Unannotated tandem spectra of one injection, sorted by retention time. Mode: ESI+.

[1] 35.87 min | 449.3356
idx|mass|Height
1|109.075|6
2|123.142|8
3|165.203|4
4|221.176|4
5|335.376|3
6|349.434|4
7|375.335|6
8|389.352|33
9|391.429|9
10|393.408|4
11|403.492|8
12|413.447|9
13|431.472|100
14|432.501|7

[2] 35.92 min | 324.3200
idx|mass|Height
1|86.098|6
2|95.116|8
3|97.131|14
4|139.168|5
5|184.190|8
6|212.239|9
7|226.260|22
8|267.297|5
9|268.329|16
10|282.326|74
11|289.282|79
12|296.366|6
13|306.247|28
14|307.310|100

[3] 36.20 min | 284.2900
idx|mass|Height
1|283.140|1
2|283.185|1
3|283.199|1
4|283.213|1
5|283.225|1
6|283.262|100
7|283.324|1
8|283.342|1
9|284.130|1
10|284.175|1
11|284.187|1
12|284.213|1
13|284.294|93
14|284.330|20

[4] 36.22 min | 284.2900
idx|mass|Height
1|166.216|30
2|169.213|7
3|180.166|7
4|193.123|9
5|199.836|12
6|212.152|10
7|223.255|18
8|224.148|20
9|225.149|22
10|226.192|16
11|227.249|9
12|239.207|8
13|242.289|34
14|267.246|100

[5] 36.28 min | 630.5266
idx|mass|Height
1|432.394|5
2|475.499|7
3|476.501|10
4|517.511|10
5|518.478|100
6|544.591|5

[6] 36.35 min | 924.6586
idx|mass|Height
1|171.137|15
2|227.200|100
3|283.262|16

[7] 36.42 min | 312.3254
idx|mass|Height
1|85.082|6
2|124.101|6
3|125.165|14
4|154.010|11
5|184.197|6
6|192.220|6
7|252.214|18
8|255.234|15
9|256.291|15
10|270.109|7
11|276.316|30
12|278.124|6
13|294.360|100
14|295.183|30

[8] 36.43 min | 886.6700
idx|mass|Height
1|227.200|100
2|228.203|63
3|229.206|16

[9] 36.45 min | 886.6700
idx|mass|Height
1|227.171|100
2|228.187|66
3|229.172|16
4|271.086|5
5|359.149|4
6|360.406|5
7|361.326|4
8|626.669|9
9|701.678|3
10|795.671|8
11|799.733|12
12|868.724|8
13|869.786|16

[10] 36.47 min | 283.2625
idx|mass|Height
1|109.140|5
2|123.156|6
3|167.141|4
4|177.077|10
5|199.169|4
6|223.113|10
7|225.248|6
8|227.167|7
9|237.189|7
10|241.150|6
11|248.269|6
12|264.255|4
13|265.270|100
14|266.208|18

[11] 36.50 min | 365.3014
idx|mass|Height
1|123.137|4
2|151.081|3
3|169.159|3
4|179.145|4
5|207.116|4
6|211.153|3
7|225.242|3
8|239.183|4
9|281.227|5
10|307.344|6
11|309.299|7
12|329.367|8
13|347.350|100
14|348.267|5

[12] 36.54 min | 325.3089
idx|mass|Height
1|69.062|84
2|70.093|34
3|137.110|4
4|138.119|4
5|183.158|5
6|258.266|100
7|266.247|4
8|267.275|8
9|284.330|16
10|290.347|7
11|294.275|5
12|298.306|8
13|308.297|46
14|309.310|12

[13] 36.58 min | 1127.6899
idx|mass|Height
1|463.374|21
2|733.546|20
3|744.346|15
4|773.574|21
5|791.724|14
6|845.635|25
7|901.593|25
8|965.989|24
9|1011.836|16
10|1023.400|26
11|1042.992|19
12|1067.440|18
13|1110.001|100
14|1110.983|21

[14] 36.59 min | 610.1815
idx|mass|Height
1|149.044|21
2|167.055|9
3|221.084|30
4|225.042|3
5|239.094|21
6|281.050|13
7|285.009|45
8|299.061|28
9|344.975|9
10|355.069|100
11|400.983|12
12|415.035|9
13|418.994|12

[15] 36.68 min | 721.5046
idx|mass|Height
1|184.143|100
2|533.467|23
3|597.485|41
4|606.620|82
5|621.479|24
6|623.612|46
7|635.545|22
8|645.683|28
9|661.542|40
10|663.551|70
11|685.930|64
12|702.741|91
13|703.542|87
14|704.512|82

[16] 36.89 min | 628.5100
idx|mass|Height
1|363.274|6
2|431.463|61
3|461.386|11
4|474.523|6
5|475.469|100
6|487.443|14
7|500.521|9
8|517.544|82
9|543.553|56
10|557.588|20
11|596.618|5
12|599.715|5
13|611.640|7
14|614.559|15

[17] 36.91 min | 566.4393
idx|mass|Height
1|369.424|68
2|478.522|6
3|481.018|5
4|506.489|25
5|507.581|13
6|508.620|11
7|509.359|10
8|521.697|6
9|530.402|11
10|531.519|14
11|534.427|6
12|547.649|9
13|548.518|58
14|549.542|100

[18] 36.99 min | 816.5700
idx|mass|Height
1|184.092|9
2|227.197|10
3|255.203|16
4|283.263|7
5|344.323|6
6|631.704|100
7|657.614|9
8|675.696|9
9|702.563|11
10|780.738|6
11|782.762|72
12|798.716|86
13|799.664|31
14|808.260|8

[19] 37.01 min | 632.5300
idx|mass|Height
1|432.428|10
2|433.418|14
3|434.494|11
4|476.372|4
5|477.500|9
6|478.548|7
7|489.508|4
8|490.576|4
9|518.542|17
10|519.520|76
11|520.497|100
12|545.565|6
13|546.573|14
14|614.664|5

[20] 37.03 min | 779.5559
idx|mass|Height
1|92.932|5
2|116.107|12
3|146.981|9
4|184.073|100
5|185.076|9
6|266.271|5
7|283.019|12
8|355.946|6
9|402.861|6
10|410.848|6
11|454.019|5
12|476.708|6
13|566.893|5
14|655.489|8

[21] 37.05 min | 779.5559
idx|mass|Height
1|184.053|33
2|451.355|24
3|576.670|21
4|594.568|23
5|638.615|41
6|655.605|35
7|664.587|22
8|681.687|34
9|694.300|27
10|719.518|28
11|720.490|41
12|736.439|43
13|761.603|100
14|762.600|24

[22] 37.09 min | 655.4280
idx|mass|Height
1|399.433|24
2|485.505|16
3|535.590|21
4|539.547|16
5|543.530|22
6|570.301|34
7|595.497|20
8|596.964|17
9|597.724|50
10|599.336|24
11|609.428|22
12|636.872|38
13|637.624|100
14|638.571|35

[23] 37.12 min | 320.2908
idx|mass|Height
1|110.134|15
2|138.041|21
3|177.127|11
4|180.195|9
5|218.213|22
6|233.180|15
7|258.195|23
8|260.149|15
9|261.237|13
10|263.201|25
11|287.253|10
12|301.246|100
13|302.308|89
14|303.223|39

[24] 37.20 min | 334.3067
idx|mass|Height
1|129.025|8
2|165.217|7
3|179.212|7
4|194.145|10
5|204.198|10
6|208.268|8
7|215.275|7
8|222.227|13
9|249.031|8
10|274.267|26
11|276.346|7
12|292.322|8
13|316.306|100
14|317.311|24

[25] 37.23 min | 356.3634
idx|mass|Height
1|104.070|19
2|156.178|12
3|240.296|41
4|244.138|7
5|267.006|11
6|268.090|19
7|271.272|16
8|272.239|8
9|282.342|16
10|284.293|56
11|313.098|7
12|320.391|15
13|328.376|15
14|339.245|100

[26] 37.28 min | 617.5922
idx|mass|Height
1|199.146|15
2|227.131|13
3|255.284|15
4|283.263|21
5|320.293|27
6|475.120|6
7|497.464|6
8|505.598|6
9|532.843|6
10|557.456|8
11|559.541|14
12|573.181|8
13|599.536|27
14|600.474|100

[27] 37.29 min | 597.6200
idx|mass|Height
1|201.107|4
2|251.134|12
3|255.283|4
4|298.307|30
5|299.321|55
6|300.315|29
7|341.140|8
8|383.253|5
9|475.430|7
10|487.363|22
11|489.405|33
12|505.395|31
13|579.456|100
14|580.592|4

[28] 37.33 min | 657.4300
idx|mass|Height
1|93.069|90
2|95.916|79
3|106.083|73
4|109.100|100
5|109.862|65
6|170.932|67
7|247.152|86
8|252.800|74
9|375.994|86

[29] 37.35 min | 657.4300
idx|mass|Height
1|359.934|12
2|467.564|13
3|485.446|12
4|511.619|15
5|537.655|71
6|545.465|14
7|559.702|35
8|572.442|28
9|597.484|27
10|598.599|29
11|599.604|27
12|621.184|23
13|639.464|100
14|640.573|63

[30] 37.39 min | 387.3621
idx|mass|Height
1|85.094|16
2|193.188|8
3|219.194|15
4|221.209|10
5|233.250|21
6|247.233|9
7|259.238|9
8|261.215|13
9|273.276|9
10|275.258|12
11|287.304|35
12|301.308|10
13|369.388|100
14|370.361|24

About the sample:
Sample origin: Homo sapiens
Acquired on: LTQ Orbitrap Velos
Study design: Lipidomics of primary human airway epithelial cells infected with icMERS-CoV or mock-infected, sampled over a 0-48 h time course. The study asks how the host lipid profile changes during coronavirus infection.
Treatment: icMERS-CoV infection
Material: primary human airway epithelial cells
Method: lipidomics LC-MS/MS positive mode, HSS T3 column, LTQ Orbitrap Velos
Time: 24 h
Title: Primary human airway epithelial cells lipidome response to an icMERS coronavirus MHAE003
